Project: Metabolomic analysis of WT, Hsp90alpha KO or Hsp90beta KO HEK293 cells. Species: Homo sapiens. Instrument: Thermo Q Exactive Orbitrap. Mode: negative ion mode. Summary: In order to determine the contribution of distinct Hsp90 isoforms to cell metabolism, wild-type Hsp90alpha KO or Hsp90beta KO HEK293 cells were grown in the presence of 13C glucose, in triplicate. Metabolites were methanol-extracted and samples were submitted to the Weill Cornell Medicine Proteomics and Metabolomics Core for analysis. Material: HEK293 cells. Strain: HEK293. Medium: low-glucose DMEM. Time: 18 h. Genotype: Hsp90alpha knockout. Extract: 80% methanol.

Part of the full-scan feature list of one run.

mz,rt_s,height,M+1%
146.040,521,2.3e5,-
161.046,521,2.1e5,-
163.040,521,1.4e5,-
322.078,521,1.3e5,-
284.145,521,1.3e5,-
202.048,521,1.0e5,-
248.054,521,6.5e4,-
169.051,521,4.9e4,-
184.073,521,4.3e4,-
87.045,521,4.1e4,-
119.050,521,3.6e4,-
361.142,522,2.2e5,19
586.181,522,1.2e5,-
459.109,522,1.2e5,-
146.966,522,1.1e5,-
278.044,522,9.2e4,-
276.054,522,4.8e4,-
76.663,522,3.7e4,-
203.067,524,3.6e5,-
332.129,524,3.4e5,-
144.030,524,2.9e5,-
405.104,524,1.8e5,28
171.078,524,1.4e5,-
552.158,524,1.1e5,29
399.097,524,1.1e5,-
300.025,524,6.7e4,-
441.081,524,6.6e4,-
256.094,524,6.4e4,-
518.136,524,6.2e4,-
546.141,524,6.0e4,-
96.988,524,5.6e4,-
70.030,524,4.7e4,-
209.041,524,4.6e4,-
365.075,524,4.5e4,-
564.186,524,4.5e4,-
350.120,524,4.4e4,-
510.206,524,4.3e4,-
138.056,524,4.2e4,-
465.126,524,3.6e4,-
263.073,525,1.7e5,-
206.001,525,1.4e5,-
425.088,525,1.1e5,-
124.991,525,9.9e4,-
391.067,525,6.6e4,-
443.131,525,5.8e4,-
84.045,525,5.7e4,-
244.023,525,5.3e4,-
278.035,525,5.2e4,-
507.091,525,4.9e4,-
97.029,525,4.5e4,-
225.062,525,4.1e4,-
409.110,525,4.0e4,-
120.829,525,3.8e4,-
150.019,525,3.7e4,-
392.168,526,1.8e5,18
420.059,526,1.2e5,-
104.035,526,1.2e5,-
407.060,526,6.4e4,-
266.005,526,5.1e4,-
126.936,526,4.9e4,-
541.112,526,4.5e4,-
173.118,526,4.4e4,-
153.019,526,4.2e4,-
357.134,526,4.0e4,-
85.004,526,3.9e4,-
245.971,526,3.8e4,-
512.119,526,3.3e4,-
204.004,527,3.8e5,-
310.052,527,9.9e4,-
234.158,527,5.2e4,-
313.065,527,4.8e4,-
404.081,527,3.5e4,-
400.146,527,3.3e4,-
431.105,529,1.1e5,21
149.024,529,5.9e4,-
288.057,529,5.2e4,-
114.003,529,3.8e4,-
304.035,530,2.2e5,-
168.027,530,9.9e4,-
261.059,530,4.6e4,-
314.011,530,3.7e4,-
344.073,531,2.2e5,19
284.052,531,8.5e4,-
386.038,531,6.6e4,-
304.090,531,5.7e4,-
182.046,531,4.4e4,-
366.055,531,4.3e4,-
166.994,531,3.5e4,-
162.982,531,3.3e4,-
141.023,531,3.3e4,-
250.031,532,6.8e4,-
162.031,532,5.4e4,-
426.076,532,4.3e4,-
242.115,532,3.5e4,-
203.023,534,1.0e5,-
132.067,534,5.8e4,-
202.987,535,8.7e4,-
320.028,535,5.0e4,-
140.010,535,4.8e4,-
189.041,536,1.4e5,-
187.010,536,5.0e4,-
220.996,536,4.8e4,-
374.992,536,4.5e4,-
215.067,536,3.7e4,-
168.078,537,1.5e5,-
259.059,537,4.3e4,-
158.034,537,3.8e4,-
202.026,539,8.2e4,-
334.145,539,8.0e4,-
143.021,539,5.3e4,-
289.070,539,5.0e4,-
334.088,539,4.7e4,-
176.981,539,4.5e4,-
193.013,539,4.5e4,-
359.015,539,4.2e4,-
150.023,539,4.0e4,-
98.967,539,3.6e4,-
173.093,540,3.3e5,-
186.114,540,3.2e5,10
233.078,540,9.7e4,-
201.088,540,7.1e4,-
360.093,540,6.3e4,-
315.026,540,5.7e4,-
397.029,540,5.2e4,-
119.030,540,4.9e4,-
119.038,540,4.4e4,-
310.114,540,4.3e4,-
141.011,540,4.1e4,-
284.030,540,3.3e4,-
155.046,541,4.6e5,7
239.040,541,3.4e5,8
102.056,541,3.1e5,-
214.996,541,9.4e4,-
114.031,541,9.4e4,-
192.034,541,8.1e4,-
255.096,541,5.3e4,-
312.107,541,4.7e4,-
346.044,541,4.2e4,-
189.096,541,3.4e4,-
321.043,542,1.2e5,-
328.125,542,1.1e5,-
313.114,542,8.7e4,-
253.093,542,8.4e4,-
252.085,542,6.7e4,-
296.998,542,4.3e4,-
178.978,542,4.1e4,-
183.076,542,4.0e4,-
216.992,542,3.9e4,-
97.004,542,3.5e4,-
225.066,544,2.6e5,-
186.089,544,1.6e5,-
145.062,544,1.5e5,-
247.113,544,8.5e4,-
279.099,544,3.4e4,-
195.044,545,1.5e5,-
241.093,545,1.5e5,-
246.109,545,6.6e4,-
222.065,545,5.2e4,-
194.956,545,4.6e4,-
182.021,545,3.4e4,-
299.006,546,3.7e5,11
381.009,546,1.4e5,-
192.958,546,1.3e5,-
305.023,546,1.1e5,-
365.032,546,6.3e4,-
323.096,546,5.0e4,-
463.012,546,4.7e4,-
352.105,546,4.0e4,-
277.047,546,3.3e4,-
283.029,548,1.5e5,-
173.057,548,1.4e5,-
250.088,548,1.1e5,-
246.981,548,7.7e4,-
274.962,548,6.8e4,-
157.025,549,3.8e5,14
244.113,549,2.6e5,-
244.067,549,2.5e5,-
113.036,549,1.4e5,-
134.895,549,5.9e4,-
256.996,549,5.5e4,-
238.093,550,7.3e4,-
263.013,550,7.0e4,-
119.947,550,5.1e4,-
135.945,550,4.0e4,-
405.097,550,3.7e4,-
103.015,550,3.7e4,-
378.152,550,3.7e4,-
338.998,550,3.6e4,-
388.131,552,3.0e5,20
174.992,552,2.1e5,-
465.118,552,1.8e5,20
386.125,552,6.3e4,-
547.121,552,3.9e4,-
356.965,552,3.4e4,-
99.006,553,1.7e5,-
143.991,553,1.0e5,-
205.083,553,8.2e4,-
441.073,553,6.2e4,-
132.982,553,5.6e4,-
387.128,553,4.9e4,-
419.091,553,4.6e4,-
219.978,553,4.4e4,-
387.026,553,3.7e4,-
470.134,554,4.0e4,-
181.010,555,1.1e5,-
204.971,555,5.1e4,-
175.072,557,2.4e5,-
346.118,557,9.0e4,-
259.130,557,9.0e4,-
206.067,557,5.9e4,-
369.099,557,4.0e4,-
178.051,557,3.5e4,-
204.031,558,5.1e4,-
183.103,558,3.9e4,-
221.997,559,1.9e5,-
152.996,559,1.3e5,-
249.016,559,9.0e4,-
223.994,559,6.4e4,-
486.034,559,4.7e4,-
263.032,559,4.5e4,-
186.021,559,4.2e4,-
304.000,559,4.1e4,-
388.054,559,3.6e4,-
204.088,559,3.5e4,-
328.045,561,1.6e5,-
322.028,561,1.2e5,-
404.031,561,8.4e4,-
118.970,561,8.2e4,-
262.016,561,4.9e4,-
410.048,561,4.4e4,-
268.024,561,4.2e4,-
165.019,561,3.7e4,-
116.973,562,2.8e5,-
156.991,562,1.6e5,-
351.067,562,6.3e4,-
306.051,562,5.1e4,-
283.997,562,5.0e4,-
100.040,562,4.1e4,-
227.104,562,3.5e4,-
116.929,563,4.1e5,-
223.020,563,3.9e5,8
178.973,563,1.1e5,-
232.094,563,1.0e5,-
252.066,563,7.9e4,-
198.975,563,5.0e4,-
117.929,563,4.6e4,-
275.054,563,4.3e4,-
205.051,563,3.9e4,-
194.906,563,3.7e4,-
248.124,563,3.3e4,-
327.100,564,1.2e5,-
267.079,564,9.6e4,-
327.088,564,4.5e4,-
409.104,564,4.1e4,-
217.030,566,3.1e5,-
187.097,566,1.2e5,-
242.052,566,1.1e5,-
222.047,566,8.5e4,-
283.053,566,8.4e4,-
216.036,566,6.7e4,-
156.027,566,5.0e4,-
321.080,566,4.0e4,-
154.928,566,3.8e4,-
220.050,567,2.6e5,-
344.102,567,1.6e5,-
136.052,567,1.5e5,-
379.146,567,5.1e4,-
376.071,567,3.9e4,-
105.038,568,2.8e5,-
294.069,568,2.3e5,-
317.090,568,1.7e5,-
398.120,568,9.9e4,-
370.054,568,6.3e4,-
234.047,568,5.9e4,-
349.119,568,4.4e4,-
253.009,568,4.4e4,-
373.184,568,3.5e4,-
196.074,568,3.3e4,-
215.040,569,2.3e5,-
288.051,569,2.0e5,-
74.024,569,1.9e5,-
190.018,569,1.2e5,-
469.168,569,8.9e4,-
250.021,569,8.6e4,-
217.072,569,5.1e4,-
272.074,569,4.8e4,-
99.045,569,4.5e4,-
188.021,571,4.1e5,-
292.072,571,2.2e5,-
211.040,571,1.5e5,-
152.044,571,1.4e5,-
283.102,571,1.3e5,-
359.100,571,9.7e4,-
319.091,571,6.4e4,-
314.119,571,6.1e4,-
341.072,571,6.0e4,-
378.134,571,4.9e4,-
149.994,571,4.5e4,-
158.910,571,3.6e4,-
445.123,571,3.5e4,-
211.084,572,3.6e5,11
310.115,572,2.7e5,-
408.162,572,2.1e5,17
436.165,572,1.9e5,19
315.143,572,1.1e5,-
540.217,572,1.1e5,-
317.149,572,9.8e4,-
203.104,572,8.0e4,-
231.082,572,7.4e4,-
315.131,572,5.8e4,-
318.150,572,5.2e4,-
554.213,572,4.6e4,-
567.237,572,3.2e4,-
105.019,573,4.0e5,-
302.101,573,1.5e5,-
226.058,573,9.7e4,-
299.088,573,9.1e4,-
390.175,573,6.9e4,-
518.234,573,6.4e4,-
671.292,573,5.9e4,-
217.119,573,5.6e4,-
141.980,573,5.3e4,-
428.215,573,5.1e4,-
343.122,573,4.5e4,-
450.160,573,4.2e4,-
209.067,573,3.3e4,-
649.310,574,1.8e5,26
319.127,574,1.2e5,-
152.035,574,8.1e4,-
780.387,574,5.3e4,-
168.067,574,3.9e4,-
310.126,575,4.6e5,12
127.051,575,4.5e5,-
430.148,575,1.1e5,-
284.110,575,4.7e4,-
153.056,575,3.3e4,-
108.029,577,1.0e5,-
807.405,577,6.3e4,-
220.082,577,5.5e4,-
262.129,577,5.1e4,-
261.120,577,4.8e4,-
140.994,577,4.8e4,-
911.462,577,4.8e4,-
414.170,577,4.5e4,-
677.332,577,3.9e4,-
167.035,577,3.3e4,-
131.059,578,2.9e5,-
545.253,578,1.4e5,-
916.499,578,9.5e4,39
212.024,578,7.9e4,-
89.027,578,6.8e4,-
189.088,578,6.2e4,-
119.039,578,5.4e4,-
414.183,578,4.5e4,-
119.025,578,3.6e4,-
238.050,578,3.3e4,-
654.346,579,4.0e5,25
166.039,579,3.3e5,-
785.423,579,2.6e5,29
523.271,579,2.1e5,-
690.325,579,1.0e5,-
81.267,579,3.5e4,-
676.331,580,1.3e5,-
317.130,580,1.3e5,-
168.036,580,1.1e5,-
169.098,580,5.3e4,-
97.029,580,4.1e4,-
177.092,580,3.8e4,-
222.098,580,3.7e4,-
148.041,580,3.2e4,-
365.113,581,1.2e5,-
107.630,581,5.3e4,-
402.159,581,4.1e4,-
130.023,581,3.9e4,-
311.109,581,3.6e4,-
114.003,581,3.4e4,-
300.130,583,1.0e5,-
559.249,583,7.2e4,-
328.125,583,6.7e4,-
664.315,583,5.8e4,-
113.989,583,4.9e4,-
347.089,583,4.8e4,-
179.014,583,4.8e4,-
185.072,583,4.1e4,-
642.334,584,1.4e5,-
132.030,584,1.2e5,-
110.036,584,1.2e5,-
773.410,584,1.2e5,-
362.103,584,1.1e5,-
678.349,584,8.7e4,-
418.137,584,7.9e4,-
188.068,584,7.4e4,-
178.062,584,6.8e4,-
533.241,584,5.4e4,-
152.072,584,5.3e4,-
692.323,584,4.2e4,-
380.190,585,4.0e5,14
375.154,585,2.7e5,-
297.108,585,2.0e5,-
287.076,585,8.2e4,-
